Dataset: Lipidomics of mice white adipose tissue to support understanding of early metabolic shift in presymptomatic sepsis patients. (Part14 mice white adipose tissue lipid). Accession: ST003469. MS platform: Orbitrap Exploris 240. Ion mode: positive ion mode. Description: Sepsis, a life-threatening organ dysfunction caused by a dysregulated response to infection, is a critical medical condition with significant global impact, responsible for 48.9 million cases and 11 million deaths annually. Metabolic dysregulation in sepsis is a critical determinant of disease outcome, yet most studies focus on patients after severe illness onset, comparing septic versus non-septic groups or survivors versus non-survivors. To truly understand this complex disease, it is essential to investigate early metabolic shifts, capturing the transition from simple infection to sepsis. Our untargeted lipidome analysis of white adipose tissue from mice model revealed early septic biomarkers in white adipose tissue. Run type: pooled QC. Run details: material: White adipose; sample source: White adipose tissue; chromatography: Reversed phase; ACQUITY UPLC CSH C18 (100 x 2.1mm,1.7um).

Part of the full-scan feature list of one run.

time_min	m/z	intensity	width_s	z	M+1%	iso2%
3.74	224.063	6.6e6	6	-	-	-
3.74	729.225	6.2e6	7	-	-	-
3.74	227.022	5.8e6	5	-	-	-
3.74	652.146	5.6e6	6	-	-	-
3.74	389.112	4.3e6	6	-	-	-
3.74	248.059	3.5e6	7	-	-	-
3.74	308.025	2.7e6	2	-	-	-
3.75	743.240	6.0e6	6	-	-	-
3.75	716.228	5.4e6	12	-	-	-
3.75	227.451	5.2e6	5	-	-	-
3.75	728.230	3.3e6	6	-	-	-
3.75	449.116	2.4e6	5	-	-	-
3.76	341.018	4.5e6	5	-	-	-
3.76	503.107	4.2e6	6	-	-	-
3.76	286.009	2.9e6	3	-	-	-
3.78	464.131	8.3e6	5	-	-	-
3.78	268.978	8.2e6	5	-	-	-
3.78	465.128	7.5e6	4	-	-	-
3.78	651.146	6.9e6	5	-	-	-
3.78	281.051	4.6e6	6	-	-	-
3.78	718.230	3.1e6	7	-	-	-
3.79	689.187	7.4e6	5	-	-	-
3.79	577.125	3.2e6	4	-	-	-
3.79	227.447	2.6e6	5	-	-	-
3.81	762.179	5.7e6	5	1	60	-
3.82	633.151	4.1e6	3	1	44	-
3.83	656.226	6.7e6	3	1	43	-
3.83	672.242	1.4e6	20	-	-	-
3.84	852.232	1.6e6	5	-	-	-
3.84	538.145	1.5e6	12	-	-	-
3.85	853.231	1.9e6	5	1	74	-
3.85	776.234	8.7e5	9	1	71	-
3.86	381.336	3.7e6	3	1	25	-
3.86	717.229	3.1e6	11	-	-	-
3.86	403.318	1.2e6	4	-	-	-
3.86	537.149	7.5e5	16	-	-	-
3.87	572.423	1.8e6	5	-	-	-
3.87	454.426	1.7e6	4	1	39	-
3.87	613.166	1.4e6	5	-	-	-
3.87	426.394	1.2e6	3	-	-	-
3.87	398.363	9.3e5	3	-	-	-
3.87	499.334	8.9e5	3	-	-	-
3.88	612.165	1.9e6	5	-	-	-
3.88	354.410	1.7e6	5	-	-	-
3.89	669.154	3.7e6	3	-	-	-
3.89	670.153	2.7e6	3	-	-	-
3.89	671.153	2.2e6	3	-	-	-
3.89	710.147	1.7e6	3	1	70	-
3.89	709.144	1.7e6	3	-	-	-
3.89	748.237	1.1e6	3	-	-	-
3.89	762.256	8.2e5	3	1	71	-
3.89	842.156	7.3e5	4	-	-	-
3.91	492.193	1.0e6	4	-	-	-
3.91	841.158	7.4e5	4	-	-	-
3.91	840.158	7.1e5	5	-	-	-
3.92	790.212	6.7e5	4	-	-	-
3.94	704.147	8.2e5	4	-	-	-
3.94	709.167	7.4e5	4	-	-	-
3.95	338.342	2.0e6	5	1	21	-
3.95	556.174	1.1e6	32	-	-	-
3.95	211.206	9.5e5	5	-	-	-
3.95	838.177	6.4e5	4	1	68	-
3.96	340.394	3.0e6	5	1	26	-
3.96	554.176	2.7e6	32	-	-	-
3.96	582.170	1.3e6	5	1	50	-
3.96	522.204	6.5e5	13	-	-	-
3.96	709.091	6.1e5	5	1	43	46
3.97	744.224	5.6e6	4	1	66	50
3.97	716.193	3.2e6	5	1	59	51
3.97	653.123	9.6e5	5	1	62	56
3.97	730.211	8.9e5	4	1	62	-
3.98	224.128	9.0e5	52	-	-	-
3.99	409.310	1.2e6	4	-	-	-
3.99	543.402	7.2e5	3	1	31	-
4.00	410.318	4.6e6	4	1	28	-
4.00	432.300	2.0e6	4	1	31	-
4.00	738.506	6.8e5	5	1	43	-
4.03	612.165	2.1e6	5	-	-	-
4.03	238.099	1.8e6	56	-	-	-
4.03	614.164	6.9e5	6	1	50	-
4.04	836.253	2.0e6	5	1	75	66
4.04	808.223	1.3e6	4	1	68	57
4.04	611.168	1.1e6	8	-	-	-
4.04	785.146	7.7e5	3	1	72	56
4.04	745.154	6.6e5	3	1	64	59
4.05	780.190	2.5e6	4	-	-	-
4.05	781.191	2.2e6	3	1	78	33
4.05	850.179	1.7e6	5	1	80	72
4.05	596.160	9.1e5	4	-	-	-
4.05	864.194	8.1e5	5	1	81	69
4.05	878.211	7.7e5	5	1	82	58
4.06	709.148	7.6e6	5	1	63	45
4.06	746.238	7.0e6	5	1	73	50
4.06	725.121	3.1e6	5	-	-	-
4.06	726.121	2.4e6	5	1	74	36
4.06	597.115	1.7e6	3	1	51	34
4.06	805.120	1.6e6	4	1	76	80
4.06	257.211	1.5e6	3	1	16	-
4.06	505.387	1.5e6	3	1	46	-
4.06	586.438	1.4e6	4	1	47	-
4.06	507.402	9.7e5	3	1	38	-
4.06	711.201	7.4e5	4	-	-	-
4.06	868.189	7.3e5	4	1	65	49
4.06	712.203	6.8e5	3	1	67	-
4.07	840.157	1.7e6	3	1	77	75
4.07	896.219	1.1e6	4	1	86	67
4.07	513.349	9.8e5	4	1	33	-
4.07	579.104	9.0e5	5	1	52	23
4.07	459.383	7.4e5	4	-	-	-
4.08	221.190	6.2e5	3	-	-	-
4.09	538.181	8.6e6	5	1	49	30
4.09	447.099	9.6e5	5	1	44	-
4.09	430.089	8.9e5	10	-	-	-
4.10	599.149	2.1e6	5	-	-	-
4.10	664.286	2.0e6	4	1	62	44
4.10	600.147	1.7e6	9	-	-	-
4.10	504.442	1.7e6	5	1	32	-
4.10	908.294	1.4e6	6	1	89	75
4.10	211.206	1.1e6	5	-	-	-
4.10	880.261	6.7e5	5	1	84	94
4.11	255.195	3.9e6	3	1	19	-
4.11	237.185	3.5e6	3	1	14	-
4.11	532.473	3.5e6	5	1	43	-
4.11	476.410	1.6e6	5	1	48	-
4.11	481.366	1.2e6	5	1	37	-
4.11	518.457	1.1e6	4	1	48	-
4.12	489.055	4.3e6	4	1	50	28
4.12	684.202	1.3e6	3	-	-	-
4.12	419.316	1.1e6	10	-	-	-
4.12	492.405	8.8e5	17	-	-	-
4.13	685.186	7.2e6	4	-	-	-
4.13	577.127	5.6e6	4	1	44	36
4.13	686.187	5.2e6	4	1	65	-
4.13	723.143	5.0e6	4	1	54	57
4.13	707.169	4.1e6	4	-	-	-
4.13	708.169	3.2e6	5	1	59	-
4.13	746.261	2.3e6	3	-	-	-
4.13	716.228	1.5e6	6	-	-	-
4.13	637.185	1.4e6	3	-	-	-
4.13	356.070	1.1e6	8	-	-	-
4.15	445.120	6.3e6	6	1	40	24
4.15	760.276	2.9e6	3	-	-	-
4.15	717.231	1.3e6	4	-	-	-
4.16	765.160	1.3e6	4	-	-	-
4.16	227.449	8.7e5	5	-	-	-
4.17	536.165	2.9e6	5	1	46	-
4.17	203.086	2.5e6	4	-	-	-
4.17	579.198	2.4e6	3	1	49	60
4.17	281.053	2.2e6	5	-	-	-
4.17	415.037	2.0e6	4	1	40	-
4.17	300.061	2.0e6	5	-	-	-
4.17	633.150	1.5e6	12	1	61	-
4.17	223.060	1.4e6	3	-	-	-
4.17	223.067	1.3e6	3	-	-	-
4.17	344.976	6.8e5	3	-	-	-
4.18	617.153	5.0e6	4	1	36	34
4.18	209.102	3.0e6	4	-	-	-
4.18	373.098	2.7e6	6	1	27	-
4.18	628.249	1.5e6	5	-	-	-
4.18	301.059	1.4e6	5	-	-	-
4.18	610.239	1.4e6	4	-	-	-
4.18	598.302	1.3e6	5	-	-	-
4.18	1006.766	1.3e6	5	1	67	-
4.18	623.236	1.1e6	5	-	-	-
4.18	601.180	1.0e6	5	-	-	-
4.18	820.221	8.0e5	5	-	-	-
4.18	601.148	6.9e5	10	-	-	-
4.19	503.888	3.4e6	6	2	65	-
4.19	597.173	2.9e6	3	-	-	-
4.19	611.239	9.7e5	5	-	-	-
4.19	602.179	8.6e5	5	-	-	-
4.19	477.297	8.0e5	5	-	-	-
4.20	671.243	1.9e6	38	-	-	-
4.20	878.208	1.4e6	3	1	79	89
4.21	850.178	1.3e6	4	-	-	-
4.21	733.187	9.3e5	4	1	59	-
4.21	852.178	8.2e5	4	-	-	-
4.21	865.195	8.0e5	2	-	-	-
4.21	461.323	7.0e5	4	-	-	-
4.22	650.126	7.5e5	4	-	-	-
4.24	657.228	1.5e6	8	-	-	-
4.24	431.068	1.1e6	14	1	33	26
4.26	852.230	7.0e6	6	1	83	71
4.26	778.210	1.5e6	5	1	73	62
4.26	653.124	1.0e6	6	1	66	44
4.26	806.243	6.8e5	3	1	68	42
4.28	758.276	7.2e6	5	1	66	51
4.28	505.087	4.3e6	5	1	45	30
4.28	723.143	4.2e6	5	1	61	49
4.28	671.176	1.0e6	5	-	-	-
4.28	690.450	6.4e5	6	1	46	-
4.29	744.261	4.6e6	5	1	72	45
4.29	707.169	3.5e6	5	1	64	47
4.29	521.117	1.9e6	5	1	45	37
4.30	223.064	1.4e6	14	-	-	-
4.31	431.104	9.4e5	5	1	41	28
4.32	538.181	6.0e6	5	1	51	36
4.33	482.457	6.8e5	5	-	-	-
4.34	598.149	3.3e6	5	1	49	37
4.34	426.394	1.3e6	4	1	26	-
4.34	656.190	1.1e6	6	1	61	52
4.34	409.368	1.0e6	5	1	34	-
4.36	926.249	1.8e6	6	1	91	69
4.36	711.111	7.5e5	8	-	-	-
4.36	211.206	6.3e5	10	-	-	-
4.37	789.197	1.4e6	7	-	-	-
4.37	731.141	1.2e6	8	-	-	-
4.37	764.270	9.8e5	7	-	-	-
4.37	712.110	7.3e5	4	1	70	-
4.38	726.531	2.7e6	4	1	47	13
4.38	670.468	2.4e6	5	1	50	-
4.38	850.179	1.7e6	5	-	-	-
4.38	864.195	1.2e6	4	1	54	45
4.38	878.211	1.2e6	5	1	82	76
4.39	714.250	5.9e6	4	-	-	-
4.39	715.251	4.4e6	4	1	69	28
4.39	429.089	2.9e6	6	1	42	26
4.39	852.178	1.6e6	5	1	39	24
4.39	851.179	1.6e6	5	-	-	-
4.39	763.110	1.3e6	5	-	-	-
4.39	764.106	1.1e6	6	-	-	-
4.39	313.114	8.9e5	4	-	-	-
4.41	783.110	5.5e6	6	1	66	64
4.41	804.227	4.7e6	7	1	75	64
4.41	818.242	4.0e6	8	1	76	54
4.41	503.887	1.5e6	5	2	79	-
4.41	776.195	6.8e5	7	1	69	-
4.42	853.231	3.7e6	5	-	-	-
4.42	788.196	1.7e6	7	-	-	-
4.42	767.135	1.1e6	5	1	63	62
4.43	730.538	1.4e6	5	1	52	25
4.43	526.410	8.7e5	5	-	-	-
4.43	856.227	8.6e5	5	-	-	-
4.44	745.154	4.3e6	5	1	71	58
4.44	808.223	3.1e6	9	1	65	66
4.44	822.237	1.8e6	9	1	61	44
4.44	785.147	1.6e6	6	1	75	64
4.44	801.120	9.2e5	6	1	71	68
4.44	577.126	9.2e5	8	-	-	-
4.44	632.224	9.1e5	5	1	40	-
4.44	795.208	7.1e5	8	-	-	-
4.45	758.276	7.3e6	6	1	67	55
4.45	836.253	6.8e6	9	1	80	60
4.45	405.373	1.4e6	4	1	44	-
4.45	734.511	1.4e6	5	1	39	-
4.45	339.289	8.6e5	4	-	-	-
4.46	708.106	6.4e5	4	1	55	-
4.47	422.399	1.7e6	5	1	26	-
4.48	239.095	3.4e6	5	1	23	11
4.48	221.084	2.8e6	5	-	-	-
4.48	1028.226	2.7e6	5	1	89	85
4.48	535.170	2.6e6	5	1	52	33
4.48	447.384	1.2e6	6	1	42	-
4.48	520.473	1.1e6	3	1	33	-
4.48	357.066	9.6e5	5	-	-	-
4.48	553.141	7.2e5	4	-	-	-
4.48	223.059	7.1e5	4	-	-	-
4.48	706.538	6.7e5	5	1	39	-
4.49	972.164	7.7e6	9	1	86	80
4.49	927.250	1.6e6	5	-	-	-
4.50	580.228	2.7e6	6	1	53	44
4.50	926.249	1.7e6	5	-	-	-
4.50	573.125	7.7e5	5	-	-	-
4.50	598.503	7.7e5	4	-	-	-
4.51	431.068	2.7e6	6	1	42	26
4.51	424.333	1.7e6	5	1	30	-
4.52	423.326	6.9e5	5	-	-	-
4.52	843.603	6.8e5	3	1	54	-
4.53	801.552	8.3e6	5	1	52	14
4.53	822.481	3.8e6	4	1	49	21
4.53	829.583	1.7e6	5	1	60	-
4.55	714.249	2.7e6	5	-	-	-
4.55	715.251	2.0e6	5	1	66	30
4.55	461.435	1.0e6	7	1	47	-
4.56	751.618	3.3e6	5	1	51	-
4.56	823.604	1.1e6	5	-	-	-
4.57	836.200	3.6e6	5	1	66	64
4.57	376.313	2.5e6	5	2	46	-
4.57	893.263	8.2e5	3	1	56	-
4.58	299.062	8.4e6	5	-	-	-
4.58	297.082	6.3e6	5	1	21	16
4.58	355.070	5.0e6	12	1	36	-
4.58	654.210	3.1e6	5	1	64	49
4.58	203.086	2.0e6	5	-	-	-
4.58	281.051	2.0e6	5	-	-	-
4.58	373.081	1.4e6	5	1	36	-
4.58	301.058	1.2e6	5	-	-	-
4.58	762.217	1.1e6	4	1	55	59
4.58	225.043	1.1e6	5	-	-	-
4.58	285.010	6.7e5	4	-	-	-
4.59	202.078	7.8e6	5	1	10	-
4.59	633.092	2.0e6	5	1	47	51
4.59	300.061	1.5e6	6	-	-	-
4.59	638.178	1.3e6	3	1	51	-
4.59	550.446	1.2e6	5	1	53	-
4.59	1000.193	1.1e6	10	1	82	78
4.59	556.172	7.1e5	7	-	-	-
4.59	892.261	7.1e5	5	-	-	-
4.59	283.031	6.4e5	5	-	-	-
4.60	627.181	1.1e6	5	-	-	-
4.60	666.449	6.7e5	6	-	-	-
4.61	554.442	4.2e6	5	1	35	12
4.61	626.180	1.5e6	5	-	-	-
4.61	896.166	8.7e5	11	-	-	-
4.61	898.164	8.7e5	10	1	74	-
4.62	778.210	2.8e6	6	1	69	61
4.62	834.273	1.9e6	6	-	-	-
4.62	835.275	1.7e6	5	1	66	29
4.62	897.166	9.3e5	7	-	-	-
4.63	784.167	1.1e6	6	1	68	31
4.63	658.440	6.7e5	4	-	-	-
4.64	490.232	3.8e6	5	1	39	21
4.64	806.243	2.2e6	7	1	69	54
4.64	783.164	1.4e6	6	-	-	-
4.64	800.141	6.6e5	5	1	75	48
4.65	653.124	2.0e6	6	1	59	42
4.65	799.140	8.0e5	7	-	-	-
4.66	743.174	4.0e6	6	1	75	56
4.66	820.259	1.0e6	6	1	80	61
4.66	554.174	8.8e5	7	1	46	-
4.71	926.249	1.7e6	3	-	-	-
4.71	928.248	1.2e6	4	1	59	-
4.72	580.228	2.8e6	2	-	-	-
4.72	579.105	1.6e6	3	-	-	-
4.72	691.539	1.2e6	2	-	-	-
4.72	759.205	1.2e6	3	-	-	-
4.72	582.227	8.7e5	2	-	-	-
4.73	535.170	2.2e6	3	-	-	-
4.74	821.282	6.3e6	10	-	-	-
4.74	790.248	4.5e6	6	1	79	-
4.77	285.010	8.1e6	7	-	-	-
4.77	520.139	5.7e6	5	-	-	-
4.77	308.026	3.5e6	6	-	-	-
4.78	281.051	8.4e6	3	-	-	-
4.78	778.352	8.2e6	5	-	-	-
4.78	817.260	6.5e6	8	-	-	-
4.78	248.059	4.4e6	5	-	-	-
4.78	227.022	3.9e6	6	-	-	-
4.78	301.058	3.1e6	7	-	-	-
4.78	341.018	2.9e6	6	-	-	-
4.79	778.109	7.0e6	6	-	-	-
4.79	803.245	6.7e6	7	-	-	-
4.79	227.451	3.6e6	7	-	-	-
4.79	315.093	3.3e6	6	-	-	-
4.79	802.245	2.8e6	8	-	-	-
4.79	758.220	2.8e6	5	-	-	-
4.79	283.030	2.0e6	8	-	-	-
4.81	300.062	4.7e6	6	-	-	-
4.81	761.210	4.2e6	7	-	-	-
4.81	390.113	4.1e6	6	-	-	-
4.81	827.243	4.0e6	4	-	-	-
4.81	415.037	3.2e6	8	-	-	-
4.82	822.278	4.6e6	7	-	-	-
4.82	792.246	4.5e6	6	-	-	-
4.82	801.158	3.9e6	8	-	-	-
4.85	926.250	2.2e6	4	-	-	-
4.85	698.498	1.6e6	3	-	-	-
4.86	714.507	1.1e6	3	-	-	-
4.87	740.522	1.6e6	5	-	-	-
4.88	912.197	5.0e6	5	1	83	63
4.88	751.619	2.7e6	5	-	-	-
4.88	573.126	1.6e6	3	-	-	-
4.88	376.313	1.5e6	5	-	-	-
4.89	628.195	5.3e6	55	1	55	47
4.89	760.528	1.6e6	7	-	-	-
4.89	624.520	9.7e5	4	-	-	-
4.90	793.249	1.2e6	5	1	53	-
4.91	850.252	7.7e5	6	-	-	-
4.92	761.532	9.2e5	8	1	77	-
4.92	731.246	8.0e5	10	-	-	-
4.92	822.147	7.5e5	7	-	-	-
4.92	824.145	6.6e5	4	-	-	-
4.94	608.465	1.0e6	5	-	-	-
4.95	790.210	7.5e6	7	1	77	62
4.95	804.227	2.0e6	5	-	-	-
4.95	805.226	1.7e6	4	1	74	35
4.95	788.196	1.7e6	5	1	78	-
4.95	764.106	1.5e6	4	-	-	-
4.95	764.271	1.5e6	5	-	-	-
4.95	758.277	1.3e6	5	1	43	37
4.96	705.212	4.2e6	37	-	-	-
4.96	783.110	3.9e6	7	1	72	65
4.96	667.177	1.9e6	12	-	-	-
4.96	669.176	9.4e5	5	1	35	-
4.96	655.104	9.2e5	5	-	-	-
4.96	466.426	7.5e5	4	-	-	-
4.98	645.476	1.4e6	6	2	82	-
4.98	727.143	8.5e5	5	-	-	-
4.98	430.654	7.0e5	6	3	99	-
4.98	728.145	6.5e5	6	-	-	-
4.99	801.161	2.5e6	6	-	-	-
4.99	802.162	2.2e6	5	-	-	-
4.99	803.162	1.8e6	4	1	63	-
4.99	730.245	1.2e6	8	-	-	-
4.99	692.465	7.2e5	5	-	-	-
4.99	874.785	6.3e5	9	-	-	-
5.00	595.136	9.6e5	7	-	-	-
5.01	612.164	4.5e6	17	1	56	42
5.01	596.137	6.6e5	5	-	-	-
5.02	579.196	1.2e6	8	1	47	39
